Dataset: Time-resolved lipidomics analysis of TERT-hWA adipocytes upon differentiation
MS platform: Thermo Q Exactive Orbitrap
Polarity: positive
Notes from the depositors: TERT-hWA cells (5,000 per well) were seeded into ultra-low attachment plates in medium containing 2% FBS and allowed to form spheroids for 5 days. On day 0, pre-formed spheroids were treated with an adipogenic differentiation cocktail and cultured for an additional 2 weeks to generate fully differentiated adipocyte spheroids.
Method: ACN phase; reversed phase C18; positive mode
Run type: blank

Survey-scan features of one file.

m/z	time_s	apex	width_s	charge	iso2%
252.181	145	2.6e4	156	-	-
394.296	145	2.3e4	11	-	-
348.290	145	1.7e4	24	-	-
323.222	148	7.9e4	19	-	-
720.490	148	7.5e4	11	-	-
441.332	148	7.5e4	16	2	-
463.343	148	6.8e4	16	2	-
307.190	148	5.2e4	19	-	-
378.285	148	4.8e4	14	-	-
294.878	148	2.7e4	121	-	-
504.784	148	2.0e4	19	-	-
584.438	151	1.1e5	14	-	-
419.317	151	8.3e4	16	2	-
463.303	151	7.9e4	16	-	-
385.293	151	5.8e4	14	-	-
820.600	151	5.3e4	11	-	-
273.225	151	3.5e4	14	-	-
366.322	151	3.1e4	14	-	-
287.222	154	1.0e5	30	-	-
419.277	154	9.3e4	16	-	-
309.204	154	8.3e4	19	-	-
327.382	154	6.1e4	30	-	-
676.464	154	5.2e4	11	-	-
376.343	154	3.8e4	19	-	-
348.311	154	2.8e4	33	-	-
291.232	154	2.7e4	30	-	-
333.284	154	2.6e4	22	-	-
648.469	154	2.2e4	11	-	-
365.816	154	2.1e4	32	-	-
776.574	156	9.9e4	14	1	-
353.267	156	7.6e4	22	-	-
265.180	156	7.2e4	11	-	-
311.221	156	6.9e4	16	-	-
341.267	156	6.8e4	19	-	-
396.312	156	4.2e4	14	-	-
632.438	156	3.4e4	19	-	-
470.351	156	2.7e4	46	-	-
271.154	156	2.7e4	16	-	-
448.339	156	2.6e4	14	-	-
309.284	156	2.4e4	22	-	-
294.192	156	2.0e4	22	-	-
375.251	159	1.1e5	19	-	-
368.316	159	5.8e4	22	-	-
413.374	159	5.6e4	16	-	-
362.853	159	5.3e4	201	-	-
430.841	159	4.9e4	293	-	-
390.298	159	4.8e4	16	-	-
352.248	159	4.0e4	33	-	-
746.563	159	3.1e4	76	-	-
474.772	159	2.8e4	164	-	-
306.191	159	2.6e4	19	-	-
481.357	159	2.3e4	27	-	-
472.827	159	2.2e4	27	-	-
267.232	159	2.1e4	30	-	-
542.760	159	2.1e4	59	-	-
330.301	162	5.0e4	177	-	-
560.416	162	4.6e4	16	-	-
285.243	162	3.0e4	97	-	-
276.262	162	2.7e4	27	-	-
350.306	162	2.5e4	27	-	-
251.001	162	2.0e4	16	-	-
702.537	164	6.0e4	91	1	-
299.258	164	3.4e4	174	-	-
450.322	167	9.5e4	139	-	-
516.390	167	7.1e4	16	-	-
482.370	167	3.5e4	19	-	-
311.295	167	2.7e4	11	-	-
436.798	167	2.5e4	100	-	-
408.260	167	2.1e4	30	-	-
452.338	170	9.0e4	158	-	-
472.364	170	7.3e4	22	-	-
659.514	170	3.5e4	105	-	-
340.285	170	2.7e4	40	-	-
405.264	170	2.4e4	67	-	-
438.344	172	4.5e4	19	-	-
418.353	172	3.3e4	13	-	-
476.769	172	2.4e4	129	-	-
428.338	175	6.4e4	21	-	-
436.364	175	5.9e4	13	-	-
554.427	175	4.2e4	11	-	-
378.301	175	4.0e4	16	-	-
385.154	175	4.0e4	118	-	-
380.199	175	3.5e4	115	-	-
252.050	175	2.7e4	61	-	-
364.176	175	2.6e4	19	-	-
446.826	175	2.3e4	35	-	-
388.271	178	1.2e5	8	-	-
321.242	178	7.7e4	13	-	-
412.343	178	7.2e4	13	-	-
384.311	178	6.9e4	16	-	-
394.317	178	4.8e4	19	-	-
588.411	178	4.2e4	22	-	-
404.839	178	2.1e4	16	-	-
294.170	178	1.9e4	22	-	-
648.469	181	8.3e4	11	-	-
510.401	181	6.7e4	16	-	-
350.291	181	2.6e4	21	-	-
571.462	183	8.7e4	91	-	-
392.337	183	7.7e4	19	-	-
544.385	183	6.4e4	13	-	-
398.291	183	2.4e4	11	-	-
629.370	183	2.1e4	40	-	-
386.291	186	1.1e5	16	-	-
323.222	186	9.8e4	13	-	-
356.910	186	6.2e4	362	-	-
432.799	186	3.5e4	220	-	-
366.264	186	2.8e4	64	-	-
400.168	186	2.4e4	22	-	-
321.206	186	2.4e4	67	-	-
390.799	186	2.0e4	27	-	-
502.317	189	1.1e5	13	-	-
466.375	189	7.6e4	13	-	-
356.389	189	3.0e4	115	-	-
401.233	189	2.9e4	19	-	-
451.326	189	2.7e4	118	-	-
326.306	189	2.2e4	30	-	-
488.799	189	2.1e4	131	-	-
287.155	189	2.0e4	43	-	-
500.359	191	7.6e4	13	-	-
259.206	191	4.2e4	180	-	-
344.316	191	3.8e4	228	-	-
418.259	191	3.5e4	16	-	-
578.349	191	3.3e4	11	-	-
329.245	194	4.9e4	13	-	-
445.121	194	3.3e4	16	-	-
540.413	194	2.8e4	11	-	-
290.233	194	2.0e4	35	-	-
260.150	194	2.0e4	19	-	-
750.794	194	1.9e4	22	-	-
320.280	197	1.2e5	13	-	-
348.311	197	8.9e4	16	-	-
415.390	197	7.1e4	27	-	-
485.113	197	5.5e4	19	1	-
303.253	197	3.8e4	11	-	-
371.102	197	3.1e4	40	-	-
392.314	197	2.6e4	19	-	-
360.209	197	2.0e4	22	-	-
311.256	199	1.1e5	75	-	-
456.333	199	1.1e5	11	-	-
422.348	199	9.9e4	13	-	-
343.227	199	2.9e4	13	-	-
496.341	199	2.6e4	13	-	-
457.278	199	2.2e4	40	-	-
550.844	199	2.1e4	24	-	-
412.379	199	2.0e4	13	-	-
432.369	202	5.2e4	16	-	-
529.400	202	5.0e4	27	-	-
341.267	202	4.8e4	13	-	-
262.178	202	4.3e4	19	-	-
342.337	202	2.9e4	64	-	-
390.276	205	3.9e4	11	-	-
409.293	205	3.6e4	13	-	-
266.197	205	2.2e4	16	-	-
294.192	205	2.1e4	21	-	-
356.316	207	3.4e4	67	-	-
453.341	207	2.7e4	86	-	-
335.256	207	2.7e4	94	-	-
420.333	210	1.2e5	13	-	-
412.306	210	9.8e4	11	-	-
381.204	210	8.7e4	11	-	-
440.870	210	6.8e4	333	-	-
500.395	210	6.1e4	16	-	-
448.364	210	4.9e4	11	-	-
278.269	210	2.5e4	70	-	-
355.281	210	2.2e4	32	-	-
288.922	213	1.1e5	351	-	-
378.322	213	9.8e4	16	-	-
374.840	213	4.1e4	223	-	-
498.828	213	3.7e4	220	-	-
440.338	213	3.4e4	16	-	-
284.207	213	2.4e4	29	-	-
408.260	213	2.1e4	32	-	-
329.361	215	3.3e4	180	-	-
457.234	215	3.1e4	97	-	-
254.248	215	2.2e4	19	-	-
304.895	218	1.1e5	351	-	-
535.306	218	9.4e4	16	1	-
429.262	218	7.3e4	148	-	-
517.296	218	5.5e4	13	-	-
309.284	218	2.4e4	48	-	-
416.813	221	6.3e4	472	-	-
335.222	221	6.0e4	93	-	-
379.361	221	3.7e4	131	-	-
357.204	221	2.6e4	54	-	-
328.358	223	1.3e5	234	-	-
375.196	223	9.3e4	11	-	-
456.230	223	8.7e4	164	-	-
456.369	223	8.4e4	16	-	-
368.280	223	7.3e4	13	-	-
380.280	223	7.2e4	61	-	-
654.333	223	6.5e4	99	-	-
411.173	223	4.9e4	86	-	-
396.312	223	4.5e4	13	-	-
420.257	223	4.5e4	32	-	-
804.605	223	4.0e4	11	-	-
395.356	226	1.1e5	110	-	-
422.385	226	9.0e4	142	1	-
334.295	226	5.1e4	21	-	-
362.327	226	3.1e4	11	-	-
683.368	226	2.6e4	91	-	-
342.373	229	1.0e5	16	-	-
253.142	229	2.0e4	29	-	-
716.553	231	9.5e4	19	-	-
356.353	231	5.0e4	188	-	-
323.190	231	2.9e4	91	-	-
401.411	231	2.8e4	72	-	-
326.254	231	2.5e4	43	-	-
349.237	231	2.1e4	19	-	-
682.364	234	7.2e4	113	-	-
560.873	234	2.2e4	67	-	-
688.764	234	1.8e4	16	-	-
672.527	237	1.3e5	16	1	-
524.375	237	3.4e4	13	-	-
412.342	239	1.1e5	13	-	-
389.269	239	2.4e4	48	-	-
550.844	239	2.2e4	29	-	-
280.248	239	2.0e4	35	-	-
373.238	242	8.1e4	8	-	-
320.280	242	4.4e4	19	-	-
655.336	242	2.9e4	75	-	-
370.368	242	2.6e4	46	-	-
251.201	242	2.4e4	105	-	-
295.957	242	2.4e4	148	-	-
430.265	242	2.1e4	35	-	-
414.292	245	6.1e4	16	-	-
468.349	245	4.9e4	16	-	-
403.352	245	4.0e4	11	-	-
378.335	245	3.3e4	88	-	-
689.493	247	9.7e4	11	2	-
372.882	247	7.2e4	360	-	-
369.384	247	3.2e4	13	-	-
442.828	247	2.7e4	80	-	-
294.192	247	2.5e4	48	-	-
359.859	247	2.3e4	40	-	-
266.139	247	2.3e4	40	-	-
667.480	250	1.4e5	8	2	-
482.856	250	3.1e4	180	-	-
423.291	250	2.5e4	24	-	-
340.212	250	2.5e4	180	-	-
251.127	250	2.2e4	37	-	-
645.467	253	1.4e5	11	2	-
430.235	253	7.1e4	16	-	-
336.326	255	7.2e4	16	-	-
405.183	255	5.4e4	16	-	-
492.885	255	3.9e4	166	-	-
275.237	255	3.0e4	110	-	-
349.237	255	2.7e4	27	-	-
251.000	255	2.7e4	75	-	-
524.452	255	2.7e4	19	-	-
393.299	255	2.6e4	19	-	-
283.226	255	2.6e4	32	-	-
634.803	255	2.1e4	51	-	-
309.284	255	2.0e4	16	-	-
418.810	258	4.3e4	333	-	-
352.233	258	2.9e4	172	-	-
546.344	261	1.2e5	13	-	-
371.102	261	9.3e4	19	-	-
358.332	261	7.0e4	167	-	-
537.150	261	4.7e4	13	-	-
385.379	261	3.1e4	11	-	-
496.827	264	2.7e4	67	-	-
587.374	266	1.0e5	16	1	-
622.411	266	8.8e4	19	1	-
605.385	266	6.6e4	16	-	-
441.301	266	4.9e4	30	-	-
627.367	266	3.4e4	13	-	-
372.348	266	2.8e4	118	-	-
344.207	266	2.5e4	11	-	-
485.327	269	1.2e5	8	-	-
339.288	269	2.7e4	16	-	-
261.222	269	2.7e4	126	-	-
408.260	269	2.5e4	27	-	-
282.279	272	7.4e4	19	-	-
391.342	272	6.2e4	19	-	-
308.294	272	5.9e4	19	-	-
392.796	272	2.4e4	29	-	-
408.781	272	2.2e4	13	-	-
425.306	277	6.8e4	11	-	-
964.714	277	4.7e4	13	-	-
430.409	277	3.4e4	113	-	-
450.380	277	2.9e4	29	-	-
446.888	277	2.9e4	70	-	-
347.316	280	9.7e4	16	-	-
369.298	280	3.7e4	11	-	-
285.064	280	3.0e4	169	-	-
486.358	280	2.8e4	16	-	-
688.521	280	2.7e4	43	-	-
375.845	280	2.5e4	102	-	-
314.233	280	2.1e4	21	-	-
407.333	282	4.9e4	94	-	-
480.390	282	3.1e4	48	-	-
308.207	282	2.8e4	85	-	-
385.235	285	7.4e4	137	-	-
876.663	285	5.2e4	13	-	-
385.351	285	4.9e4	86	-	-
508.858	285	4.7e4	330	-	-
292.212	285	2.8e4	40	-	-
566.815	285	2.7e4	137	-	-
295.152	285	2.6e4	35	-	-
253.143	285	2.6e4	27	-	-
447.349	288	8.5e4	19	-	-
325.272	288	7.9e4	27	-	-
334.837	288	4.8e4	550	-	-
480.426	288	4.5e4	75	-	-
331.203	288	3.5e4	67	-	-
283.152	288	2.9e4	43	-	-
330.228	288	2.6e4	48	-	-
353.248	290	1.2e5	11	-	-
832.636	290	7.5e4	11	-	-
375.067	290	3.7e4	239	-	-
311.295	290	2.7e4	115	-	-
450.380	293	3.5e4	49	-	-
251.201	293	3.4e4	32	-	-
404.265	293	2.7e4	139	-	-
788.611	296	8.2e4	14	-	-
473.382	296	6.5e4	78	-	-
262.253	296	3.1e4	43	-	-
376.233	298	3.0e4	158	-	-
356.280	301	1.0e5	92	-	-
744.584	301	9.5e4	11	-	-
769.548	301	7.9e4	11	-	-
519.376	301	6.0e4	16	-	-
466.411	301	5.2e4	59	-	-
576.845	301	3.5e4	164	-	-
327.382	301	3.5e4	27	-	-
747.535	304	1.1e5	11	2	-
392.337	304	6.1e4	62	-	-
399.251	304	5.6e4	132	-	-
927.503	304	5.3e4	40	-	-
339.288	304	3.7e4	35	-	-
488.374	304	3.6e4	70	-	-
268.155	304	3.1e4	121	-	-
427.246	304	3.0e4	150	-	-
429.406	306	1.4e5	110	-	-
334.311	306	6.1e4	14	-	-
484.801	306	5.8e4	523	-	-
798.587	306	5.6e4	14	-	-
444.324	306	5.3e4	81	-	-
552.789	306	4.9e4	496	-	-
911.528	306	4.0e4	30	-	-
271.227	306	4.0e4	43	-	-
708.820	306	3.7e4	118	-	-
563.821	306	3.4e4	30	-	-
278.269	306	3.1e4	24	-	-
422.304	306	2.8e4	19	-	-
479.386	309	4.1e4	27	-	-
906.573	309	3.9e4	32	-	-
486.798	309	3.7e4	301	-	-
276.217	309	3.5e4	145	-	-
308.207	309	2.8e4	27	-	-
656.531	312	7.1e4	11	-	-
377.269	312	6.5e4	92	-	-
340.394	312	5.2e4	46	-	-
928.506	312	3.5e4	32	-	-
365.266	312	3.1e4	30	-	-
317.305	315	1.1e5	100	-	-
362.363	315	7.2e4	151	-	-
314.306	315	2.6e4	22	-	-
612.505	317	8.0e4	11	-	-
343.284	317	3.3e4	35	-	-
294.192	317	2.6e4	27	-	-
404.265	320	3.8e4	35	-	-
496.827	320	3.4e4	54	-	-
307.304	320	3.2e4	22	-	-
388.255	320	2.9e4	113	-	-
568.479	323	8.0e4	16	-	-
406.352	323	5.0e4	116	-	-
378.213	323	3.8e4	30	-	-
399.267	323	3.8e4	49	-	-
348.238	323	3.6e4	16	-	-
379.282	326	4.8e4	73	-	-
554.785	326	3.4e4	38	-	-
427.246	326	2.8e4	14	-	-
431.250	328	3.1e4	16	-	-
328.321	331	1.1e5	24	-	-
524.453	331	9.0e4	14	-	-
392.266	331	3.9e4	78	-	-
709.825	331	3.3e4	24	-	-
672.526	331	3.2e4	25	-	-
502.411	331	3.1e4	41	-	-
413.304	331	3.1e4	24	-	-
341.158	334	3.2e4	24	-	-
420.260	334	3.1e4	41	-	-
325.163	334	3.1e4	27	-	-
269.175	334	3.0e4	16	-	-
429.844	334	3.0e4	25	-	-
691.419	334	2.9e4	27	-	-
480.426	336	8.8e4	24	-	-
391.306	336	8.4e4	76	-	-
436.367	336	6.1e4	54	-	-
413.290	336	4.7e4	54	-	-
819.517	336	4.1e4	49	-	-
329.158	336	3.3e4	89	-	-
392.796	336	3.0e4	16	-	-
391.258	339	1.2e5	76	-	-
473.322	339	6.4e4	65	-	-
495.834	339	5.4e4	70	-	-
449.338	339	5.1e4	49	-	-
307.857	339	5.0e4	343	-	-
357.300	339	4.5e4	51	-	-
